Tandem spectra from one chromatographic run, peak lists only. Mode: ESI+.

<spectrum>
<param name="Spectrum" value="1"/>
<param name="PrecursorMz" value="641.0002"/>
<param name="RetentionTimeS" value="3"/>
<mz_array>602.019</mz_array>
<intensity_array>100</intensity_array>
</spectrum>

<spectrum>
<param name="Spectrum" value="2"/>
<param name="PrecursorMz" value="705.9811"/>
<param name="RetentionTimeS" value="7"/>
<mz_array>705.982 685.981 645.013 644.011 603.020 602.025</mz_array>
<intensity_array>37 7 13 100 5 34</intensity_array>
</spectrum>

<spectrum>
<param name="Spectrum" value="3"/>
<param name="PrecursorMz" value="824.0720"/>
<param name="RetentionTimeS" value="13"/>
<mz_array>645.016 644.010 406.918 355.057 346.909 251.030 242.928 240.964 235.057 219.083 219.026 207.011 204.056 203.052</mz_array>
<intensity_array>14 72 6 5 7 3 4 4 22 24 25 3 10 100</intensity_array>
</spectrum>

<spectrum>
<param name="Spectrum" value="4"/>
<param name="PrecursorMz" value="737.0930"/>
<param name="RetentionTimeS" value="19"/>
<mz_array>623.032 622.029 540.006 117.074 116.070</mz_array>
<intensity_array>15 100 3 2 31</intensity_array>
</spectrum>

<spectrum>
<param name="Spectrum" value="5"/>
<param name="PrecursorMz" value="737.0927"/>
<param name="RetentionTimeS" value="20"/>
<mz_array>624.033 623.032 622.029 540.008 117.073 116.071</mz_array>
<intensity_array>2 15 100 3 2 32</intensity_array>
</spectrum>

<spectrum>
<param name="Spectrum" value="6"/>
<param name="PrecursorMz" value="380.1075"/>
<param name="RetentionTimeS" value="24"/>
<mz_array>209.049 204.057 203.052 200.044 191.038 182.033 170.996 170.034 164.033 161.028 158.996 155.028 146.023</mz_array>
<intensity_array>2 4 100 28 11 2 2 4 2 3 2 7 3</intensity_array>
</spectrum>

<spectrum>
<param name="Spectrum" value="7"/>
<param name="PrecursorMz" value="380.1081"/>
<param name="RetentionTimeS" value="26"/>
<mz_array>209.048 204.056 203.053 200.044 191.039 182.033 170.996 170.033 164.033 161.028 155.028 146.023</mz_array>
<intensity_array>2 4 100 24 11 2 3 4 2 3 5 3</intensity_array>
</spectrum>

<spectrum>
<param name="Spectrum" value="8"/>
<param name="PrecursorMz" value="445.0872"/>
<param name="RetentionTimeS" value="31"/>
<mz_array>283.039 279.041 265.023 249.029 237.028 219.019 200.044 191.038 189.007 177.007 170.996 162.991 158.997 144.981</mz_array>
<intensity_array>17 26 36 43 19 58 76 36 53 44 62 19 100 32</intensity_array>
</spectrum>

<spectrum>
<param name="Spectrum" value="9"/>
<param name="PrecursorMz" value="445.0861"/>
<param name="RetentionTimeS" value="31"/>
<mz_array>279.039 265.026 249.026 231.018 219.017 207.018 203.053 200.044 189.007 177.006 170.996 158.996 144.981 98.974</mz_array>
<intensity_array>35 41 33 14 66 12 29 68 51 34 72 100 28 19</intensity_array>
</spectrum>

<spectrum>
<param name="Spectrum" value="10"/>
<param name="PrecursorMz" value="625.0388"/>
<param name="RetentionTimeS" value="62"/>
<mz_array>623.032 622.029 558.017 540.006 477.989 475.994 455.988 393.971</mz_array>
<intensity_array>17 100 4 11 4 2 2 3</intensity_array>
</spectrum>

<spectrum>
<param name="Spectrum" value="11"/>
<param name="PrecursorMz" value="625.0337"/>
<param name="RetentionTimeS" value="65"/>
<mz_array>623.032 622.029 558.017 540.006 477.990 475.994 393.972</mz_array>
<intensity_array>18 100 4 11 4 2 2</intensity_array>
</spectrum>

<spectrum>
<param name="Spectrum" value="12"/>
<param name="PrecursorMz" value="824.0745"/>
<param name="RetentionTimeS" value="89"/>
<mz_array>645.009 644.009 622.026 204.056 203.052</mz_array>
<intensity_array>8 52 5 12 100</intensity_array>
</spectrum>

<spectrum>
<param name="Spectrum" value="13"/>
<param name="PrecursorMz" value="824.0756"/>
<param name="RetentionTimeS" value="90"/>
<mz_array>646.008 645.010 644.011 622.028 204.055 203.052</mz_array>
<intensity_array>2 7 52 3 11 100</intensity_array>
</spectrum>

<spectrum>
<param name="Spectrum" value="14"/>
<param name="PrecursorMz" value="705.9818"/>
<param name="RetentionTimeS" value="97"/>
<mz_array>705.986 685.975 646.012 645.014 644.009 603.024 602.016</mz_array>
<intensity_array>46 9 5 13 100 5 26</intensity_array>
</spectrum>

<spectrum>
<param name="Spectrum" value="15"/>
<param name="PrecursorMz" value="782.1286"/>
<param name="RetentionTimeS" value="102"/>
<mz_array>644.002 623.030 622.031 162.116 161.109 159.063 145.085 144.081 90.977</mz_array>
<intensity_array>7 7 32 4 8 21 11 100 5</intensity_array>
</spectrum>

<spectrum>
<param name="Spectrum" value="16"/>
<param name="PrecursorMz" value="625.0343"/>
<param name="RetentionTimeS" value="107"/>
<mz_array>623.032 622.029 558.016 540.006 477.989 475.995 455.988 393.971</mz_array>
<intensity_array>17 100 3 11 4 2 2 2</intensity_array>
</spectrum>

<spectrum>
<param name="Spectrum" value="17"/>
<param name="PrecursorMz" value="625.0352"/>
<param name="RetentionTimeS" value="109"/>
<mz_array>623.032 622.029 558.017 540.006 477.990 475.994 393.971</mz_array>
<intensity_array>18 100 4 12 5 3 2</intensity_array>
</spectrum>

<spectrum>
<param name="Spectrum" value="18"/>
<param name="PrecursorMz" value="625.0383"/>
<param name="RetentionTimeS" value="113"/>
<mz_array>623.032 622.029 558.018 540.007 477.989 475.995 455.988 393.971</mz_array>
<intensity_array>18 100 4 11 4 2 2 2</intensity_array>
</spectrum>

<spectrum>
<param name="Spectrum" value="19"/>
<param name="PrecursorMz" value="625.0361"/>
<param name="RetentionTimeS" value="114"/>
<mz_array>623.032 622.029 558.016 540.007 477.989 475.995 455.988 393.971</mz_array>
<intensity_array>17 100 4 12 4 2 2 2</intensity_array>
</spectrum>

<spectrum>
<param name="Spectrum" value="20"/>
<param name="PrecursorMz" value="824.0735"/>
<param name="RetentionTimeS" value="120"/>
<mz_array>747.005 645.018 644.008 204.055 203.053</mz_array>
<intensity_array>2 11 52 10 100</intensity_array>
</spectrum>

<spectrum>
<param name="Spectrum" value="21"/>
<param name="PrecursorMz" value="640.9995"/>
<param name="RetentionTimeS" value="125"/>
<mz_array>603.022 602.023 582.007</mz_array>
<intensity_array>29 100 24</intensity_array>
</spectrum>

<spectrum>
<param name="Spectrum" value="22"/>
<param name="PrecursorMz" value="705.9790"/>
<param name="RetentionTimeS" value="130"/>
<mz_array>705.979 645.005 644.010 622.028 602.018 561.991 518.009</mz_array>
<intensity_array>24 8 100 5 16 4 4</intensity_array>
</spectrum>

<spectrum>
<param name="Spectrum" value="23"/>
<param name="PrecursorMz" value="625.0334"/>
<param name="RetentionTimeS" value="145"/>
<mz_array>623.032 622.029 558.017 540.006 477.990 475.994 455.988 393.971</mz_array>
<intensity_array>18 100 4 11 4 2 2 2</intensity_array>
</spectrum>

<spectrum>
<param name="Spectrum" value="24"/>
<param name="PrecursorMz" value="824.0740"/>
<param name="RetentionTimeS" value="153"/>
<mz_array>645.016 644.010 622.029 204.055 203.053</mz_array>
<intensity_array>12 58 4 7 100</intensity_array>
</spectrum>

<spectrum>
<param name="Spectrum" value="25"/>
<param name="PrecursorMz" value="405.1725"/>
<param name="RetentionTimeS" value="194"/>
<mz_array>333.146 279.137 262.108 259.114 216.027 163.025 162.022 159.084 144.012 142.032 130.051 116.016 83.083</mz_array>
<intensity_array>10 8 12 7 5 5 100 34 24 6 7 33 7</intensity_array>
</spectrum>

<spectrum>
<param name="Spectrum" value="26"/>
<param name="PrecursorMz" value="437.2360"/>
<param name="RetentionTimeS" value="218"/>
<mz_array>437.237 389.012</mz_array>
<intensity_array>100 2</intensity_array>
</spectrum>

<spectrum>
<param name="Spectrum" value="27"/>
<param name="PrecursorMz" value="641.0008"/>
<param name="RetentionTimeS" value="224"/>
<mz_array>602.020 582.002 481.097 320.051 319.044 317.066</mz_array>
<intensity_array>8 4 10 19 100 5</intensity_array>
</spectrum>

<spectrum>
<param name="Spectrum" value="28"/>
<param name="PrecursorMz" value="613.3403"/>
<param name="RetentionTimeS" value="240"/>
<mz_array>613.339 304.055 303.052 219.100</mz_array>
<intensity_array>100 6 23 3</intensity_array>
</spectrum>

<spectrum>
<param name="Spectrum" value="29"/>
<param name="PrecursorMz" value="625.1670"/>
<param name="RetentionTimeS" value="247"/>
<mz_array>623.032 622.029 558.017 541.008 540.006 477.990 475.995 455.988 393.971</mz_array>
<intensity_array>22 100 4 2 12 5 3 2 3</intensity_array>
</spectrum>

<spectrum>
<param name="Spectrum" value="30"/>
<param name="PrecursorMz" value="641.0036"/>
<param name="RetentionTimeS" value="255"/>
<mz_array>622.032 602.023 332.086 331.081 236.928</mz_array>
<intensity_array>4 15 14 100 3</intensity_array>
</spectrum>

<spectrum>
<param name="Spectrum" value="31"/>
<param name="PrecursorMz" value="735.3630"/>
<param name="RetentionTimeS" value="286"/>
<mz_array>735.362 708.368 707.364 690.368 689.355 674.389 673.395 663.370 644.005 623.348 605.335 545.319 527.300 237.028</mz_array>
<intensity_array>100 27 56 13 31 25 26 10 11 10 11 21 10 13</intensity_array>
</spectrum>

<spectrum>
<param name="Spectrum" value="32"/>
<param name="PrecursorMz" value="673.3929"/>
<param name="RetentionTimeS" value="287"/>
<mz_array>673.393 671.380 671.289 622.029 512.346 511.340 469.353 468.349 467.351 185.043</mz_array>
<intensity_array>100 2 1 1 2 5 1 1 3 10</intensity_array>
</spectrum>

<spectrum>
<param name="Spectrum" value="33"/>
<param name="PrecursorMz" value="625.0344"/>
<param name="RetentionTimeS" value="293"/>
<mz_array>623.032 622.029 558.017 540.006 477.989 475.994 455.988 393.971</mz_array>
<intensity_array>17 100 3 12 4 2 2 2</intensity_array>
</spectrum>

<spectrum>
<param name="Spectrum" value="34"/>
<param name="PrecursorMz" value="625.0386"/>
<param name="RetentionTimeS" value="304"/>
<mz_array>623.031 622.028 558.017 540.006 477.989 475.993 393.971</mz_array>
<intensity_array>18 100 4 11 4 3 3</intensity_array>
</spectrum>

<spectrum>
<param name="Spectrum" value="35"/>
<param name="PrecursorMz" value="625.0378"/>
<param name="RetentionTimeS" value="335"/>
<mz_array>623.032 622.029 558.016 540.006 477.989 475.994 455.988 393.971</mz_array>
<intensity_array>18 100 4 12 5 2 2 3</intensity_array>
</spectrum>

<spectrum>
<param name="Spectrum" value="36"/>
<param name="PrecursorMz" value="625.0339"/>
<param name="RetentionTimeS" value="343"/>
<mz_array>623.031 622.029 558.016 540.006 477.990 475.994 393.971</mz_array>
<intensity_array>17 100 4 11 5 2 2</intensity_array>
</spectrum>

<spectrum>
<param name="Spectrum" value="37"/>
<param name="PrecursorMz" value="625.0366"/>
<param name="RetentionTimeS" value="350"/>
<mz_array>623.031 622.029 558.017 540.006 477.989 475.994 455.987 393.970</mz_array>
<intensity_array>18 100 4 12 4 2 2 2</intensity_array>
</spectrum>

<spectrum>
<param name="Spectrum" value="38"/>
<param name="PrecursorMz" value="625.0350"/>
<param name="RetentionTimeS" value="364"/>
<mz_array>623.032 622.029 558.016 540.006 477.989 475.994 455.987 393.971</mz_array>
<intensity_array>17 100 4 11 5 3 2 3</intensity_array>
</spectrum>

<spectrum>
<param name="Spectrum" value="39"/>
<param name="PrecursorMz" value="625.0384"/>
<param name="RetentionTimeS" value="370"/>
<mz_array>623.032 622.029 558.017 540.006 477.989 475.994 455.988 393.971</mz_array>
<intensity_array>17 100 3 11 4 2 2 3</intensity_array>
</spectrum>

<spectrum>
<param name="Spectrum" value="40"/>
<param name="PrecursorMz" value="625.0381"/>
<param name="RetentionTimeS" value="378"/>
<mz_array>623.032 622.029 558.017 540.006 477.989 475.993 455.988 393.971</mz_array>
<intensity_array>17 100 4 11 4 2 2 2</intensity_array>
</spectrum>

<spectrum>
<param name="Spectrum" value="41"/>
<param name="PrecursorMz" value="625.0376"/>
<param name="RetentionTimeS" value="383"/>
<mz_array>623.032 622.029 558.017 540.006 477.990 475.995 393.970</mz_array>
<intensity_array>17 100 4 11 4 2 2</intensity_array>
</spectrum>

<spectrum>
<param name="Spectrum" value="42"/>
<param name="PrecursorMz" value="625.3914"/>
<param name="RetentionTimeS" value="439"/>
<mz_array>623.032 622.029 558.017 541.007 540.006 477.989 475.995 455.987 413.977 393.971</mz_array>
<intensity_array>27 100 4 3 12 5 2 3 2 3</intensity_array>
</spectrum>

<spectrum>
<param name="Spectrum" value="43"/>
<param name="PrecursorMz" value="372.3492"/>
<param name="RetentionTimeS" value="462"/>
<mz_array>372.349 284.266 283.264 247.932</mz_array>
<intensity_array>9 20 100 6</intensity_array>
</spectrum>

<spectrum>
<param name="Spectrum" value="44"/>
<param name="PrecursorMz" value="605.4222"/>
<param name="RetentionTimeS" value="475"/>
<mz_array>605.421 200.952 147.118</mz_array>
<intensity_array>100 5 7</intensity_array>
</spectrum>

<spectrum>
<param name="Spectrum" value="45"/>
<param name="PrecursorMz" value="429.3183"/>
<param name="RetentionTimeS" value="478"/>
<mz_array>429.319 427.340 427.204 311.294</mz_array>
<intensity_array>100 3 3 11</intensity_array>
</spectrum>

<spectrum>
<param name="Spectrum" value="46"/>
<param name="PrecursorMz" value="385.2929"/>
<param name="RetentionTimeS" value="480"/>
<mz_array>385.293 324.326 297.280</mz_array>
<intensity_array>100 15 9</intensity_array>
</spectrum>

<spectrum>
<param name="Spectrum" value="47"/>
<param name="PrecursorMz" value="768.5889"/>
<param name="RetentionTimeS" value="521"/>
<mz_array>768.587 710.510 709.515 707.508 667.440 633.446 585.522 577.519 564.537 563.536 195.002 185.074 184.073 146.983</mz_array>
<intensity_array>17 10 31 7 4 6 5 7 4 10 26 6 100 15</intensity_array>
</spectrum>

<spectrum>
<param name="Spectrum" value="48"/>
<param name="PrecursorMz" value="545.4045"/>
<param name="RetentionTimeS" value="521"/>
<mz_array>545.404</mz_array>
<intensity_array>100</intensity_array>
</spectrum>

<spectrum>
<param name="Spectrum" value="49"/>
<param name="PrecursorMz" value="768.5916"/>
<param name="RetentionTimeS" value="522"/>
<mz_array>768.585 766.573 710.518 709.512 707.502 633.446 585.532 578.521 577.518 564.545 563.537 195.003 184.074 146.982</mz_array>
<intensity_array>27 9 17 37 11 5 6 5 14 11 13 69 100 19</intensity_array>
</spectrum>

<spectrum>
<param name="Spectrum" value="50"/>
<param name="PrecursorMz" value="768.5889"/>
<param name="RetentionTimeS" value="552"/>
<mz_array>768.589 766.568 711.512 710.515 709.516 707.496 577.523 564.544 563.551 195.003 185.076 184.073 146.983 86.096</mz_array>
<intensity_array>18 4 4 10 19 4 6 4 5 37 3 100 11 5</intensity_array>
</spectrum>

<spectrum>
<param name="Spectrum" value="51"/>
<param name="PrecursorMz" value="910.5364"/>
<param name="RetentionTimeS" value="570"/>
<mz_array>908.538 782.569 650.535 649.521 627.537 306.983 305.982 303.984 286.990 283.020 184.073 140.068</mz_array>
<intensity_array>5 6 5 13 9 12 100 6 6 37 7 6</intensity_array>
</spectrum>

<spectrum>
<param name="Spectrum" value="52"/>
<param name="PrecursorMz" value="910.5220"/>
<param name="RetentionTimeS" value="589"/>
<mz_array>910.523 908.526 810.594 751.528 649.512 627.533 605.555 307.979 306.983 305.981 303.986 283.018 146.982 104.107</mz_array>
<intensity_array>50 6 7 4 5 5 3 4 17 100 8 27 6 5</intensity_array>
</spectrum>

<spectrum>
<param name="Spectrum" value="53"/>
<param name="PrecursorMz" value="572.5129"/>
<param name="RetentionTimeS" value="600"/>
<mz_array>572.515 556.521 555.511 554.508 336.306 335.292 334.282 311.152 267.120 255.117 253.140 184.070 181.083 123.041</mz_array>
<intensity_array>100 12 16 20 6 8 13 7 13 6 6 7 7 7</intensity_array>
</spectrum>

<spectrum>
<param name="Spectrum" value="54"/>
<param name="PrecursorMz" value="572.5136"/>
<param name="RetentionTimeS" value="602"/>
<mz_array>572.515 557.526 556.516 555.515 554.503 336.301 335.286 334.284 282.274 267.124 242.850 223.096 137.058 123.040</mz_array>
<intensity_array>100 7 11 11 13 10 8 18 5 7 7 6 7 6</intensity_array>
</spectrum>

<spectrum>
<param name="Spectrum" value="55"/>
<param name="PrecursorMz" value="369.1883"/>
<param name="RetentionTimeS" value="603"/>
<mz_array>369.184 184.890 123.040 101.059</mz_array>
<intensity_array>46 48 100 39</intensity_array>
</spectrum>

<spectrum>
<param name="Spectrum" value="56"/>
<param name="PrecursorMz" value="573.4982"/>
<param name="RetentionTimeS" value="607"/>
<mz_array>573.502 571.473 571.397 571.290 556.526 555.509 554.500 336.303 335.294 334.286 237.105 209.078 197.077 184.887</mz_array>
<intensity_array>100 3 2 3 5 4 8 6 3 7 3 2 4 3</intensity_array>
</spectrum>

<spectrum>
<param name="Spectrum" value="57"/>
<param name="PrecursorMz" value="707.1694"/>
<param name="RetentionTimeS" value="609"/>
<mz_array>707.169 507.404 431.088 429.090 373.095 371.099 360.029 357.069 356.069 355.075 299.066 285.008 223.063 184.074</mz_array>
<intensity_array>100 2 2 2 2 2 2 5 3 3 2 3 3 3</intensity_array>
</spectrum>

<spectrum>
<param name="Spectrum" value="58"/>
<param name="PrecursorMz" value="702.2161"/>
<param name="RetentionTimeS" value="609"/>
<mz_array>603.528 371.101 360.026 359.030 356.072 355.069 341.020 299.062 285.009 281.050 237.108 224.064 223.065 73.047</mz_array>
<intensity_array>16 32 16 21 21 100 17 47 40 27 15 27 26 15</intensity_array>
</spectrum>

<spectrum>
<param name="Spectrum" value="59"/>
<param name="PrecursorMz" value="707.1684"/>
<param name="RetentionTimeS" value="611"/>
<mz_array>707.168 705.525 705.461 705.374 609.440 467.369 358.079 357.061 267.124 184.071</mz_array>
<intensity_array>100 5 6 7 5 5 7 5 5 13</intensity_array>
</spectrum>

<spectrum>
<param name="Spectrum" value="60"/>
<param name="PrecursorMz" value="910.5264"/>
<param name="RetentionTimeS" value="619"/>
<mz_array>910.525 908.522 649.511 628.541 521.495 307.988 306.982 305.981 303.985 283.020 104.108</mz_array>
<intensity_array>38 5 4 3 3 3 20 100 3 17 4</intensity_array>
</spectrum>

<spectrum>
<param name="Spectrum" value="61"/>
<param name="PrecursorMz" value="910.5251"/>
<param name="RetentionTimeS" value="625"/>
<mz_array>910.526 908.518 768.587 741.465 307.980 306.981 305.980 303.988 283.021 209.078 146.983</mz_array>
<intensity_array>50 5 4 4 5 11 100 4 22 4 4</intensity_array>
</spectrum>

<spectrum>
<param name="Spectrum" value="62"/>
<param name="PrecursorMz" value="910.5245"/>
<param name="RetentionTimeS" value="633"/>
<mz_array>910.527 466.659 306.981 305.979 303.984 283.021 267.139</mz_array>
<intensity_array>39 7 16 100 6 10 5</intensity_array>
</spectrum>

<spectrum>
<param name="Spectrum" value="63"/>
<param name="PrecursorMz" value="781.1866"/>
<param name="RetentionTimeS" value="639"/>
<mz_array>781.188 725.506 358.067 357.066 356.072 355.069 343.022 300.060 299.062 285.008 281.053 223.065 184.073 146.982</mz_array>
<intensity_array>100 3 4 8 4 5 2 4 5 2 3 4 17 4</intensity_array>
</spectrum>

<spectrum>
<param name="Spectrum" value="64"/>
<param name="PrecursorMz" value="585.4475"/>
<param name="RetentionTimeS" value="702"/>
<mz_array>585.449 582.371 555.501 529.385 295.149 237.109 226.947 211.091 209.084 197.076 195.095 181.084 158.963 123.043</mz_array>
<intensity_array>100 5 4 8 5 5 5 6 5 5 6 15 7 10</intensity_array>
</spectrum>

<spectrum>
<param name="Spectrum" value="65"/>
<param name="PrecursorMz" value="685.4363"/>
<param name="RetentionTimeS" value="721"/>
<mz_array>685.436</mz_array>
<intensity_array>100</intensity_array>
</spectrum>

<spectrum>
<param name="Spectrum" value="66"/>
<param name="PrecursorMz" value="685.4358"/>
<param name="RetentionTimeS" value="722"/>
<mz_array>685.436</mz_array>
<intensity_array>100</intensity_array>
</spectrum>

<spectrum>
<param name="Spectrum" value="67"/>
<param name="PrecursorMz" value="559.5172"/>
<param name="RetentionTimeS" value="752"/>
<mz_array>559.518 557.490 557.451 557.297 325.120 265.105 209.079 193.082 181.082 179.067 158.960 137.056 123.041</mz_array>
<intensity_array>100 4 7 6 3 3 3 3 7 3 4 5 9</intensity_array>
</spectrum>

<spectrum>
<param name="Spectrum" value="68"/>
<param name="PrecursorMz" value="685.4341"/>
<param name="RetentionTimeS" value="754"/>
<mz_array>685.435 683.319 329.158 295.152 237.110 226.950 221.116 197.084 183.062 181.082 179.067 137.058 132.987 123.039</mz_array>
<intensity_array>100 5 7 6 9 6 5 5 5 4 6 6 5 6</intensity_array>
</spectrum>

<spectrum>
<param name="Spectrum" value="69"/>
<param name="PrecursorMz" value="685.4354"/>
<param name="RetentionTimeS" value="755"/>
<mz_array>685.435 683.619 683.554 683.432 329.162 295.159 251.122 237.112 217.111 209.076 197.082 193.084 165.052 138.065</mz_array>
<intensity_array>100 7 7 7 8 5 8 6 5 5 5 9 6 5</intensity_array>
</spectrum>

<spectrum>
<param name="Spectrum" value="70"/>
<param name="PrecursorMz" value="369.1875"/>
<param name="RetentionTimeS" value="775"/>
<mz_array>369.193 367.212 367.172 295.153 279.158 237.110 235.128 197.077 183.062 181.084 179.067 162.998 132.986 123.041</mz_array>
<intensity_array>50 53 50 51 30 90 25 30 64 38 29 29 40 100</intensity_array>
</spectrum>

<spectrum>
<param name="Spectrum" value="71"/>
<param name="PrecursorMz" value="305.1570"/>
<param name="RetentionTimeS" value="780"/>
<mz_array>305.157 303.141 247.092 167.993</mz_array>
<intensity_array>100 13 4 6</intensity_array>
</spectrum>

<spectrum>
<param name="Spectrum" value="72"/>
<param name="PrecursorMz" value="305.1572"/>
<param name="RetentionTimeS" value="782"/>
<mz_array>305.157 303.141 249.112 217.105 167.993 91.056</mz_array>
<intensity_array>100 14 5 2 5 3</intensity_array>
</spectrum>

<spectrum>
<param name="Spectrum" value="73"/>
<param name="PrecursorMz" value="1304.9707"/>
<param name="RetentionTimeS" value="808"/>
<mz_array>1304.966 713.953 711.956 704.950 703.960 702.964 701.960 685.948 684.966 683.954 622.018</mz_array>
<intensity_array>20 14 24 5 43 18 100 13 5 19 4</intensity_array>
</spectrum>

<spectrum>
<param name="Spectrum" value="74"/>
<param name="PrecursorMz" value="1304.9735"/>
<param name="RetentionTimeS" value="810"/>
<mz_array>1304.970 713.954 711.960 704.959 703.961 702.968 701.961 685.947 683.943 622.030 602.023</mz_array>
<intensity_array>21 14 15 6 51 18 100 13 32 3 3</intensity_array>
</spectrum>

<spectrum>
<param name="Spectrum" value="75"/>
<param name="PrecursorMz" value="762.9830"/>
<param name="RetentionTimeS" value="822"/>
<mz_array>740.954 739.963 722.961 721.958 696.977 695.971 693.960 677.962 657.962 622.031 602.035 602.009 539.998 140.068</mz_array>
<intensity_array>6 28 8 39 6 32 6 30 5 14 17 16 16 100</intensity_array>
</spectrum>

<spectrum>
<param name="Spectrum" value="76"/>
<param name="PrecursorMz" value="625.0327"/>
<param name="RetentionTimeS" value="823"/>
<mz_array>623.032 622.029 558.017 540.006 477.990 475.994 455.988 393.971</mz_array>
<intensity_array>18 100 4 12 4 2 2 2</intensity_array>
</spectrum>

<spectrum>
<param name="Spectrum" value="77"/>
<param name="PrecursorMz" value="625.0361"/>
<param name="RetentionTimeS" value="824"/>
<mz_array>623.032 622.029 558.017 540.007 477.989 475.993 393.971</mz_array>
<intensity_array>17 100 3 11 4 2 2</intensity_array>
</spectrum>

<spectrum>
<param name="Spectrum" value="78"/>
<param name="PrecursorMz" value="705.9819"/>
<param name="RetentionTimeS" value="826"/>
<mz_array>705.982 645.013 644.010 622.028 602.024</mz_array>
<intensity_array>18 14 100 5 7</intensity_array>
</spectrum>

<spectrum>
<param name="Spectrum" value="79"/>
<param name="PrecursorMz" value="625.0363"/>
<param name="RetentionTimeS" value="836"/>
<mz_array>623.032 622.029 558.017 540.006 477.989 475.993 393.971</mz_array>
<intensity_array>17 100 4 11 4 2 2</intensity_array>
</spectrum>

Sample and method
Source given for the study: food metagenome
Mass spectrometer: maXis
Study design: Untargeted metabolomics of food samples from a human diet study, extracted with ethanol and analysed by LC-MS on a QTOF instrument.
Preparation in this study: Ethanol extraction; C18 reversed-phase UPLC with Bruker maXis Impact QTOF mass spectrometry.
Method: C18 RP-UPLC, Bruker maXis Impact QTOF
Extract: ethanol
Material: food
Project: ONR - Human Diet - QTOF
Tags: food
